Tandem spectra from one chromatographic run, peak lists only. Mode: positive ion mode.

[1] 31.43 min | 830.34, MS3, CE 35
627.5322,100  609.8541,5  587.0910,8  521.0772,10  452.4758,4  411.4016,4  318.0507,3

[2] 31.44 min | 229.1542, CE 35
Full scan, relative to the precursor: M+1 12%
210.9841,4  183.1294,13  115.9153,100  86.0282,5  69.9141,26

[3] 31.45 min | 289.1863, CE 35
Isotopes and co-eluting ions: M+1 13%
272.3000,11  271.2194,31  255.1430,22  254.1453,6  230.2383,32  229.1823,43  211.2224,5  175.0369,100  158.1245,11  157.0660,3  147.9338,3  116.0095,9  115.0017,10  114.0000,4  113.0747,3  111.9936,3

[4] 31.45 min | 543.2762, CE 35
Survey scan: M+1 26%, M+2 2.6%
396.2344,2  373.2806,100  226.0345,3

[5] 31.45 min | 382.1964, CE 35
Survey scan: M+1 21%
201.0867,100  182.0521,5  173.0738,33

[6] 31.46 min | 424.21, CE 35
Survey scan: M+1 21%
416.1695,100  407.4308,4  406.3821,6  392.1819,3  334.3808,7  320.3944,4  279.2097,24  277.0592,100  261.0291,2  249.0972,22

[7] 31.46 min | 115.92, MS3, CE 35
69.9262,100

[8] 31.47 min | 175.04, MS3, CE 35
158.0680,100  157.0087,99  130.0113,31  115.9743,34  113.9726,5  111.8602,5  69.9679,3  59.8799,21

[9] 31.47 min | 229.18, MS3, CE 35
211.1605,4  183.1697,32  168.5054,3  142.9989,20  114.9970,100  113.9563,6  97.0342,4  96.1680,2  69.8626,3

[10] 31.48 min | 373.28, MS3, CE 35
356.3121,44  355.5146,10  276.1574,12  226.0180,100  198.1234,3

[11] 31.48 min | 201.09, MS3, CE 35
173.1275,100

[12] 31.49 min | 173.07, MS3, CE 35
154.9579,41  137.9729,4  129.0551,100  128.0636,52  111.7640,4  110.9588,5  100.8641,61  71.8349,11

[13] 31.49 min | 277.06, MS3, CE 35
249.1429,100

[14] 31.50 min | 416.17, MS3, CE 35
407.9599,3  407.1083,53  393.4790,30  350.4738,20  334.6052,5  325.6784,66  311.7258,52  287.4919,3  279.2280,100  151.1663,5  129.1027,3

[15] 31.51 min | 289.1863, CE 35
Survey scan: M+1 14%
272.2042,12  271.1800,37  255.2501,24  254.2184,8  230.2299,37  229.1362,41  211.1417,8  175.0838,100  158.0261,14  157.0143,3  116.0544,10  114.9786,9  113.9800,5  112.9981,4

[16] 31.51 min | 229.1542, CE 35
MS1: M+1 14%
211.9890,3  211.0908,6  183.0879,22  115.9188,100  86.0158,4  69.9749,42

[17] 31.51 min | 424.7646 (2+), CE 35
730.4468,3  721.6091,4  720.4678,13  685.5717,2  619.4590,2  571.5737,5  570.4765,27  554.4407,2  553.4152,10  552.4868,11  416.9053,18  416.2125,100  407.4821,5  406.2433,3  392.3750,2  334.4305,10  325.5585,3  320.2320,3  279.2202,23  278.1246,4  277.0469,55  249.1719,9

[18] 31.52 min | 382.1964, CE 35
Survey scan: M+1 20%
200.9494,100  182.0795,5  173.0971,25

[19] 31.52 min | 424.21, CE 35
416.1608,100  407.2778,7  406.0802,3  392.3120,4  334.3021,11  325.6600,4  320.2758,2  311.7485,3  279.1446,27  277.0583,82  249.1554,17

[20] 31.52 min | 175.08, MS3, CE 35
158.0918,100  157.0678,99  129.9155,30  115.9936,24  115.0682,2  113.9095,3  112.9756,2  112.0050,5  59.9140,17

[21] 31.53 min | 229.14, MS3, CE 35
212.1894,5  211.2105,17  183.2393,13  166.1821,9  142.8349,13  116.0551,3  114.9852,100  113.0306,3  97.0173,10  69.8094,3

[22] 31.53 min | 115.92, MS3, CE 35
69.9706,100

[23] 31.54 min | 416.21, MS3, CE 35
408.0113,12  407.1715,23  396.4546,4  393.4168,12  350.6220,9  341.5032,5  335.0352,2  334.3198,8  326.3701,4  325.6666,52  312.3325,9  311.5247,55  289.3297,6  280.1656,11  279.1692,100  269.2146,5  261.2068,3

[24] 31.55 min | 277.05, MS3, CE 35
249.1740,100

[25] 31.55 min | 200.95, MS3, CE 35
173.1007,100

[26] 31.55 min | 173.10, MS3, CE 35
155.0266,33  137.9030,10  129.0155,100  128.0339,80  112.0284,12  100.9360,72  83.9971,4  73.9114,7  72.5611,18

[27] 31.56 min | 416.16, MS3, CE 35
407.5169,10  406.8263,51  402.0966,6  393.5307,16  392.3990,7  350.8369,3  334.4582,9  325.8387,17  325.2186,42  311.9766,32  311.2596,30  279.1719,100  269.0578,2  212.9709,6  182.0815,7

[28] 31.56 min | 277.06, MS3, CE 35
249.1290,100

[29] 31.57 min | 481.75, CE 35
473.9756,2  473.1266,18  463.7522,4  408.7947,11  405.3046,6  400.7065,3  399.9054,13  395.1206,5  385.8566,3  357.3313,3  245.1746,7  244.1131,100  227.1622,4  147.0269,3

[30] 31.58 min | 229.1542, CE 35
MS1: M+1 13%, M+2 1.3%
212.0415,3  211.0292,12  183.0933,31  116.0098,100  85.9701,5  69.8829,55

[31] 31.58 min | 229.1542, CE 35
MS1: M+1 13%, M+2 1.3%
213.0647,58  202.8126,3  185.0299,100  132.0685,57  86.0187,6  71.8920,42

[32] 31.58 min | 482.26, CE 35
473.8686,2  473.0748,21  464.3544,7  455.7212,3  444.3784,2  408.9906,12  405.3297,6  399.8589,12  394.8751,3  357.2187,5  245.2219,10  244.1184,100  227.2291,4  146.9864,5

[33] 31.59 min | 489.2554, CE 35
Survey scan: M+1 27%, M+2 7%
471.1419,30  453.1564,10  360.2461,3  342.1262,76  324.1457,56  314.0047,2  297.0254,2  296.2217,8  259.1243,6  247.1016,100  243.0494,31  229.1544,7  225.1454,3  215.2020,5  148.0106,21

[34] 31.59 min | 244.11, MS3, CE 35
227.1602,96  226.1617,10  199.1898,9  198.2706,2  146.9394,100  129.9311,9

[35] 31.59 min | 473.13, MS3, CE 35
464.3937,19  434.3153,11  421.2314,8  416.3361,22  399.8620,29  382.7895,3  372.9277,6  284.3243,3  244.2552,100  227.0612,6

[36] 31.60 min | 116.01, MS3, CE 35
69.9600,100

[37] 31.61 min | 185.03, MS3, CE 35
156.7579,21  140.3262,6  117.1118,6  113.9735,13  86.0221,100  71.9269,26  54.7816,3

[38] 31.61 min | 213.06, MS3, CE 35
185.0708,100

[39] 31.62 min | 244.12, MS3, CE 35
227.1823,88  226.2403,7  146.9596,100  129.9586,7  129.0278,2

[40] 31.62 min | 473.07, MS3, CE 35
464.9340,8  464.1300,100  459.1632,26  455.7556,44  450.6404,7  445.0918,18  391.0612,24  265.8976,5  244.2551,38

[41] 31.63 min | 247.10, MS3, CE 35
229.1541,15  148.0490,100  72.0389,3

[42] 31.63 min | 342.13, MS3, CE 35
324.0659,83  297.1833,16  296.1444,12  243.1395,100  215.0708,2

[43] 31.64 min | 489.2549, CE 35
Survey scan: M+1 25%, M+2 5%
471.1813,41  453.1968,5  342.1832,79  324.1526,55  297.2200,4  296.1328,15  259.2957,2  247.1250,100  243.1106,29  229.1432,5  225.1157,4  215.1998,5  197.1823,2  147.9908,13

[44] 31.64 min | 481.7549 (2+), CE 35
816.5602,3  720.4644,27  719.4719,100  703.4841,2  702.4555,8  701.4360,4  606.4678,2  473.1012,5  408.9098,5  399.7385,2  244.1118,38

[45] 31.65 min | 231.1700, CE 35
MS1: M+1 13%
213.0799,86  202.9478,4  185.1349,100  132.0805,66  85.9731,9  71.9723,43

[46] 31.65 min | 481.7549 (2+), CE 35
816.4990,4  721.5653,6  720.4693,42  719.4438,100  703.4559,3  702.4905,8  701.5281,5  473.0992,6  408.9189,7  400.5167,3  394.9737,3  357.2726,3  245.1380,5  244.1434,47

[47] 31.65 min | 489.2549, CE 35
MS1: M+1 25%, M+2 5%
472.1993,28  471.1302,21  454.1927,7  453.1064,6  444.1132,3  360.2370,2  343.1417,51  342.0554,62  325.1928,39  324.0760,39  314.8927,3  297.2401,8  296.0235,13  260.2111,3  248.2038,50  247.0588,100  244.1187,11  242.9858,25  230.1992,4  214.9285,6  149.0658,7  148.0106,16

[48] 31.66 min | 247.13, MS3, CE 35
229.1309,13  147.9865,100  71.8623,2

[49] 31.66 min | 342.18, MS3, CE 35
324.0751,67  313.7690,4  297.1384,8  296.2491,26  245.0268,2  243.0816,100  224.8998,4  215.1531,3

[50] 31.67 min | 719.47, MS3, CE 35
702.4493,100  701.4658,55  691.4712,18  684.4991,9  683.5004,3  674.4572,5  672.6452,3  587.4130,9  518.4064,3  462.3012,3

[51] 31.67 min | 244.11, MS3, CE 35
227.1753,58  226.0263,7  147.0344,100  129.9377,10  129.0471,5

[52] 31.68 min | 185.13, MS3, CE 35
156.7143,8  114.0704,12  85.9337,100  71.9003,37

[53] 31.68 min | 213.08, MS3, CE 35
185.0712,100  167.1546,3

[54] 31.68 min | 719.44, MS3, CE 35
702.4753,100  701.4755,55  691.5474,14  684.5667,5  683.5889,6  674.5667,7  673.7108,4  587.3071,4  519.3278,2

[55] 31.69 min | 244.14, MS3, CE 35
227.1373,77  226.0031,8  198.2862,2  146.9488,100  130.0614,17  101.0650,3

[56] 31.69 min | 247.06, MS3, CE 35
229.1935,11  228.4645,2  201.1910,2  148.0534,100  71.9762,4

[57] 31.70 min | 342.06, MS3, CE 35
324.0703,69  314.1265,7  297.3572,3  296.5148,19  243.0426,100  229.3109,4  227.8422,2  227.0607,3  224.7321,3  215.3852,4  118.1082,2

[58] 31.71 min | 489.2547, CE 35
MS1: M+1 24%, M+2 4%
471.1078,27  453.2974,7  342.1614,64  324.1867,52  297.3204,5  296.1326,13  259.0925,2  247.1322,100  243.0041,29  229.0648,5  225.0420,4  148.0108,15

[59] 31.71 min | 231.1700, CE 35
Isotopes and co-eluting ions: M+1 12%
213.0005,73  202.7829,5  185.0549,100  132.0567,56  85.9389,8  71.9411,52

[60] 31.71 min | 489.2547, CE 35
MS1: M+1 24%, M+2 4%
472.2645,19  471.1483,31  454.3583,5  453.1508,3  343.2030,42  342.0856,68  325.1402,36  324.0583,35  297.1230,8  296.1368,14  248.1957,33  247.0909,100  244.1016,10  243.0433,22  229.0942,4  225.0012,3  215.1537,4  149.0926,2  147.9674,20

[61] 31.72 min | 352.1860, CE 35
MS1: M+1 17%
277.0713,100  249.2038,6

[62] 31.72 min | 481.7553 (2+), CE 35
720.6130,53  719.4756,100  703.5345,2  702.4412,11  701.3592,4  473.4029,6  472.7805,4  464.7475,5  463.7953,3  409.1394,13  399.7274,3  394.8584,2  245.1753,2  244.1269,47  146.9739,3

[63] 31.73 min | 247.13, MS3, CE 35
229.0790,16  201.1616,2  148.0132,100  130.0285,3  72.0445,4

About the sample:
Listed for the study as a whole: food metagenome, blank sample
Mass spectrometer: LTQ-FT (Thermo Fisher Scientific)
Run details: food: Cheese (Parmesan); organism: food metagenome
Project: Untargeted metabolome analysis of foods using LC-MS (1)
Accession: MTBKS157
